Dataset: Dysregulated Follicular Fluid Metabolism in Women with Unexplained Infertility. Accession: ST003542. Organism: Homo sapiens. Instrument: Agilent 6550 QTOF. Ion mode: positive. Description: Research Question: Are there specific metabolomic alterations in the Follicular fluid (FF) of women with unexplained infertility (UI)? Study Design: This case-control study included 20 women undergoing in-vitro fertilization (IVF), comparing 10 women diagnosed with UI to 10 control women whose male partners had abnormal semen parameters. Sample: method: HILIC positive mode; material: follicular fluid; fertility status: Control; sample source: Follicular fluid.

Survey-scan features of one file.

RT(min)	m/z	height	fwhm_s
5.35	404.2656	3.3e3	40
5.35	347.2294	3.3e3	63
5.35	417.2710	3.2e3	47
5.35	345.2254	3.1e3	65
5.43	289.1185	9.4e3	51
5.43	399.1840	9.3e3	24
5.43	326.1723	9.1e3	46
5.43	366.1666	8.6e3	51
5.43	397.2086	7.8e3	55
5.43	311.1603	6.2e3	159
5.43	338.1700	5.9e3	55
5.43	231.1429	5.8e3	170
5.43	494.2610	5.8e3	159
5.43	452.2514	5.7e3	58
5.43	514.3218	5.5e3	27
5.43	155.0805	5.5e3	47
5.43	439.2185	5.4e3	54
5.43	550.3491	5.2e3	32
5.43	284.2056	5.0e3	118
5.43	340.1898	4.8e3	200
5.43	399.2708	4.7e3	66
5.43	366.2015	4.3e3	72
5.43	435.2266	4.3e3	156
5.43	608.0834	4.3e3	16
5.43	468.2455	4.2e3	69
5.43	335.1802	4.0e3	43
5.43	346.1756	4.0e3	79
5.43	360.1552	4.0e3	166
5.43	365.1893	3.5e3	62
5.43	277.1152	3.4e3	145
5.43	435.2888	3.4e3	37
5.43	274.1851	3.4e3	58
5.43	398.2700	3.3e3	19
5.50	369.2198	8.0e3	66
5.50	388.1452	5.6e3	46
5.50	377.7513	4.5e3	43
5.50	309.1819	4.5e3	78
5.50	466.2711	4.3e3	90
5.50	255.1396	3.9e3	169
5.50	285.1924	3.9e3	46
5.50	441.7960	3.6e3	36
5.55	413.2659	9.5e3	66
5.55	332.2738	8.1e3	76
5.55	654.4278	7.4e3	65
5.55	218.1968	6.7e3	58
5.55	456.3018	5.8e3	97
5.55	709.4713	4.7e3	41
5.55	340.2330	4.7e3	79
5.55	375.7542	4.6e3	72
5.55	403.2719	4.5e3	72
5.55	695.4546	4.5e3	37
5.55	217.1029	4.0e3	33
5.55	711.4502	3.7e3	40
5.55	423.2733	2.9e3	25
5.62	565.3760	9.2e3	22
5.62	453.3126	8.7e3	34
5.62	636.4133	7.0e3	34
5.62	408.2617	6.5e3	54
5.62	479.2990	6.3e3	71
5.62	581.3745	6.1e3	76
5.62	562.3364	6.0e3	22
5.62	579.3672	5.9e3	22
5.62	660.4142	5.2e3	22
5.62	490.3069	4.6e3	17
5.62	475.3067	4.0e3	68
5.62	731.4511	4.0e3	17
5.62	617.3770	3.9e3	17
5.70	719.4513	9.4e3	22
5.70	646.3996	8.8e3	22
5.70	575.3628	8.5e3	22
5.70	676.4115	8.5e3	22
5.70	603.3582	7.6e3	45
5.70	762.4920	6.8e3	22
5.70	717.4376	6.1e3	22
5.70	532.3245	5.6e3	22
5.70	819.5165	5.5e3	18
5.70	489.2790	4.3e3	22
5.70	454.3103	4.0e3	33
5.70	589.3740	4.0e3	22
5.70	833.5295	3.9e3	18
5.70	754.4947	3.4e3	22
5.78	340.2775	6.5e3	26
5.78	619.3549	5.8e3	22
5.78	760.4769	4.6e3	18
5.78	560.3171	3.6e3	22
5.84	425.2920	8.9e3	26
5.84	385.2981	8.6e3	41
5.84	225.1309	8.2e3	37
5.84	382.2515	7.6e3	80
5.84	221.0196	7.5e3	26
5.84	465.2863	7.3e3	37
5.84	510.3390	6.6e3	68
5.84	383.3191	6.1e3	22
5.84	284.2181	6.1e3	18
5.84	327.2598	5.8e3	22
5.84	452.3375	5.7e3	22
5.84	186.9103	5.6e3	26
5.84	576.3127	4.5e3	18
5.84	381.3012	4.5e3	22
5.92	166.0850	9.7e3	16
5.92	385.2654	6.9e3	89
5.92	356.2688	5.9e3	21
5.92	463.3072	5.8e3	52
5.92	328.2338	4.9e3	25
5.92	363.7541	4.8e3	32
5.92	383.2718	4.7e3	27
5.92	392.2777	4.5e3	32
5.92	460.3103	4.3e3	33
5.92	319.1303	4.2e3	46
5.92	413.2915	4.1e3	42
5.92	442.3064	4.0e3	33
5.92	427.7982	3.9e3	17
5.92	335.2409	3.6e3	24
5.92	310.1780	3.6e3	29
5.92	424.7915	3.5e3	26
5.92	420.2703	3.3e3	29
5.92	391.2739	3.3e3	19
5.98	685.4315	5.7e3	39
5.98	317.1116	4.6e3	20
5.98	367.2425	2.7e3	21
6.04	437.1376	8.5e3	16
6.04	276.0872	7.7e3	29
6.04	601.3504	7.0e3	16
6.04	121.0380	4.6e3	20
6.04	462.2686	3.7e3	19
6.10	454.1180	6.9e3	16
6.10	309.0954	4.1e3	16
6.10	202.1783	4.1e3	16
6.10	389.1471	2.4e3	13
6.15	127.0850	7.7e3	55
6.15	169.0952	3.1e3	13
6.15	290.2662	2.8e3	16
6.20	451.2224	8.3e3	13
6.20	429.1184	7.5e3	35
6.20	608.0829	6.4e3	32
6.20	426.9875	5.7e3	66
6.20	155.0803	5.5e3	73
6.20	611.2833	3.8e3	16
6.20	215.1484	3.5e3	20
6.20	300.2015	3.3e3	16
6.20	302.3027	2.7e3	16
6.25	481.1639	9.2e3	19
6.25	674.0288	9.0e3	32
6.25	174.1218	8.6e3	80
6.25	443.2091	7.3e3	25
6.25	793.9861	5.8e3	26
6.25	376.1863	3.6e3	20
6.25	142.9463	3.5e3	69
6.25	216.1314	3.2e3	73
6.31	284.2076	9.2e3	21
6.31	487.1723	8.7e3	26
6.31	680.3681	8.7e3	32
6.31	332.1608	8.1e3	88
6.31	403.1969	7.5e3	43
6.31	518.2758	7.4e3	25
6.31	343.2418	6.6e3	15
6.31	641.2943	6.5e3	13
6.31	142.1319	6.1e3	42
6.31	467.2979	5.2e3	32
6.31	346.1755	4.9e3	76
6.31	241.1629	4.6e3	69
6.36	382.1988	9.5e3	33
6.36	356.2734	9.4e3	12
6.36	353.2240	9.4e3	19
6.36	201.1688	9.4e3	29
6.36	258.1893	9.3e3	26
6.36	158.1271	9.3e3	18
6.36	406.2428	9.1e3	23
6.36	490.2292	9.0e3	19
6.36	425.2924	8.9e3	15
6.36	256.1200	8.6e3	36
6.36	301.2317	8.5e3	15
6.36	285.2371	8.3e3	22
6.36	474.2342	8.2e3	19
6.36	315.2463	8.2e3	12
6.36	282.1895	8.2e3	344
6.36	161.1632	8.2e3	30
6.36	272.2055	8.2e3	15
6.36	388.2613	8.0e3	12
6.36	183.1587	7.9e3	34
6.36	576.3121	7.8e3	19
6.36	344.1694	7.7e3	29
6.36	618.3238	7.5e3	16
6.36	229.1621	7.3e3	34
6.36	226.1093	7.3e3	30
6.36	548.3131	7.2e3	23
6.36	439.3089	7.1e3	12
6.36	561.3038	7.1e3	15
6.36	431.1884	7.0e3	22
6.36	420.2604	7.0e3	16
6.36	360.1553	7.0e3	84
6.36	295.2212	6.9e3	12
6.36	446.2397	6.9e3	22
6.36	398.2818	6.7e3	26
6.36	396.2667	6.7e3	18
6.36	402.2773	6.5e3	12
6.36	274.1848	6.4e3	22
6.36	188.1375	6.3e3	19
6.36	522.2821	6.2e3	15
6.36	366.2566	6.2e3	15
6.36	620.3372	6.2e3	15
6.36	170.1273	6.0e3	61
6.36	158.1627	5.7e3	12
6.36	545.2697	5.5e3	12
6.36	661.3645	5.4e3	12
6.36	181.1431	5.2e3	26
6.36	307.1670	5.2e3	76
6.36	550.3389	5.1e3	60
6.36	295.1661	5.0e3	39
6.36	141.1008	5.0e3	39
6.36	261.1259	5.0e3	47
6.36	238.1092	4.9e3	73
6.36	215.1847	4.9e3	26
6.36	288.1998	4.8e3	26
6.36	398.2423	4.8e3	31
6.36	115.0857	4.7e3	26
6.36	309.2364	4.5e3	22
6.36	488.2498	4.5e3	26
6.36	284.1682	4.4e3	73
6.36	266.1943	4.4e3	22
6.36	339.2455	4.4e3	63
6.36	348.1931	4.4e3	32
6.36	474.2663	4.3e3	35
6.36	417.1765	4.3e3	53
6.36	100.1108	4.2e3	73
6.36	225.1683	4.0e3	26
6.36	245.1576	3.8e3	69
6.36	334.1394	3.8e3	58
6.36	520.3260	3.8e3	38
6.36	280.1730	3.6e3	61
6.40	564.3126	9.2e3	30
6.40	562.3275	9.1e3	15
6.40	592.3388	9.0e3	26
6.40	481.2780	8.0e3	33
6.40	579.3193	7.6e3	23
6.40	622.3512	7.4e3	15
6.40	459.1822	6.5e3	39
6.40	649.3655	6.2e3	27
6.40	552.3090	5.9e3	23
6.40	439.2675	5.5e3	49
6.40	256.1229	5.4e3	28
6.40	317.1907	5.2e3	13
6.40	663.3697	5.0e3	17
6.40	382.8620	4.9e3	62
6.40	357.1663	4.9e3	20
6.40	638.3505	4.8e3	13
6.40	318.1453	4.7e3	73
6.40	376.1490	4.2e3	32
6.40	253.1623	4.1e3	66
6.40	157.0961	3.4e3	58
6.40	262.9043	3.4e3	62
6.45	679.3755	8.4e3	23
6.45	651.3780	7.2e3	41
6.45	653.3632	7.1e3	39
6.45	665.3596	7.0e3	28
6.45	637.3600	6.6e3	63
6.45	667.3751	6.3e3	32
6.45	186.1221	5.2e3	76
6.45	433.1517	4.1e3	47
6.45	564.3486	3.9e3	60
6.45	145.0966	3.4e3	73
6.51	198.1222	7.3e3	69
6.51	695.3720	5.1e3	14
6.51	154.1322	4.5e3	69
6.51	124.0854	4.5e3	76
6.51	313.0356	3.6e3	37
6.51	374.2288	3.3e3	22
6.51	346.7095	3.2e3	18
6.57	203.1478	7.7e3	44
6.57	758.5621	5.7e3	66
6.57	639.3777	4.7e3	51
6.57	316.2043	3.9e3	63
6.57	578.3809	3.7e3	47
6.57	782.5614	3.7e3	48
6.57	760.5759	3.3e3	48
6.57	784.5753	2.4e3	30
6.63	554.3269	8.0e3	63
6.63	568.3428	6.9e3	44
6.63	497.3052	6.8e3	70
6.63	625.3644	6.2e3	41
6.63	724.3954	4.4e3	50
6.63	567.3261	4.1e3	41
6.63	485.2856	4.0e3	44
6.63	696.4018	3.8e3	22
6.63	277.1166	3.6e3	51
6.63	708.4014	3.5e3	25
6.63	367.2357	3.1e3	41
6.63	127.1039	2.8e3	44
6.63	125.0697	2.4e3	34
6.70	291.1348	6.1e3	93
6.70	192.1212	5.6e3	44
6.70	312.1986	4.5e3	63
6.70	202.1783	4.2e3	48
6.70	195.1204	3.5e3	41
6.70	484.2894	3.4e3	44
6.70	786.5929	3.1e3	44
6.70	164.0901	2.8e3	15
6.76	469.1303	6.9e3	44
6.76	463.1005	5.1e3	37
6.76	675.1704	4.9e3	37
6.76	572.3225	4.5e3	41
6.76	267.1270	4.4e3	33
6.76	543.3440	3.8e3	37
6.76	537.3893	3.6e3	37
6.76	471.0884	3.6e3	34
6.76	600.3523	3.4e3	37
6.76	553.3830	3.4e3	37
6.76	376.2274	3.3e3	48
6.76	360.0962	3.1e3	34
6.76	495.1458	3.0e3	19
6.82	258.1319	5.6e3	16
6.82	230.1389	5.6e3	19
6.82	231.1431	5.1e3	76
6.82	515.3152	4.7e3	41
6.82	473.2609	4.2e3	76
6.82	381.1858	3.8e3	33
6.82	309.0956	3.7e3	37
6.82	432.2733	3.3e3	44
6.82	520.3105	2.8e3	30
6.89	102.1267	6.5e3	48
6.89	100.0748	4.6e3	48
6.89	220.1527	4.5e3	37
6.89	302.3026	4.4e3	44
6.89	324.1579	4.0e3	22
6.89	355.0162	4.0e3	44
6.89	264.1059	2.9e3	25
6.89	172.1062	2.6e3	33
6.89	307.1301	2.6e3	26
6.89	378.1641	2.5e3	30
6.94	565.5613	9.5e3	54
6.94	224.1291	9.2e3	83
6.94	159.0745	9.0e3	15
6.94	338.3387	8.8e3	51
6.94	424.2271	7.9e3	28
6.94	266.1188	7.7e3	30
6.94	119.0856	7.2e3	76
6.94	254.1036	4.0e3	44
6.94	391.2798	3.6e3	44
6.94	113.0697	3.6e3	37
6.94	505.3084	3.4e3	37
6.94	246.2404	3.4e3	44
6.94	476.2976	3.2e3	37
6.94	506.2671	3.2e3	25
6.94	467.2935	3.2e3	22
6.94	376.1863	3.1e3	44
6.94	206.1373	3.1e3	22
6.94	246.0776	3.0e3	26
6.94	498.3030	2.9e3	37
6.94	434.2705	2.8e3	25
6.94	120.0100	2.8e3	26
6.94	138.0545	2.6e3	15
7.01	218.0821	9.3e3	51
7.01	230.2456	7.0e3	76
7.01	218.2191	6.6e3	33
7.01	184.1062	6.1e3	48
7.01	531.4024	5.4e3	47
7.01	339.1899	4.0e3	26
7.01	367.1675	3.8e3	63
7.01	277.1139	3.5e3	41
7.01	131.0143	3.4e3	33
7.01	334.1089	3.3e3	41
7.01	411.1074	3.2e3	41
7.01	152.0558	3.1e3	33
7.01	169.0953	3.0e3	41
7.01	217.0483	2.8e3	30
7.01	434.2098	2.6e3	25
7.01	335.1006	2.6e3	34
7.01	427.2654	2.6e3	18
7.01	363.1738	2.5e3	30
7.01	300.1990	2.4e3	15
7.01	419.3111	2.3e3	19
7.08	136.0609	9.1e3	26
7.08	289.1184	8.9e3	51
7.08	250.9852	8.7e3	44
7.08	158.0910	8.3e3	22
7.08	346.1400	8.1e3	63
7.08	310.1273	7.6e3	22
7.08	328.1379	6.9e3	18
7.08	139.0488	6.7e3	44
7.08	191.0721	6.4e3	44
7.08	293.1504	5.9e3	47
7.08	174.0855	4.7e3	26
7.08	197.0990	4.4e3	15
7.08	438.2361	4.1e3	25
7.08	270.0989	4.1e3	37
7.08	295.1647	3.9e3	14
7.08	219.0823	3.8e3	18
7.08	116.9991	3.5e3	26
7.08	112.0485	3.4e3	26
7.08	339.0323	3.1e3	34
7.08	317.1119	3.0e3	26
7.08	251.0789	2.9e3	30
7.08	508.2404	2.8e3	15
7.08	337.2137	2.7e3	25
7.08	388.2506	2.2e3	22
7.13	177.0571	8.9e3	48
7.13	149.0233	8.4e3	51
7.13	121.0370	6.2e3	37
7.13	330.1461	4.7e3	73
7.13	394.2063	4.4e3	22
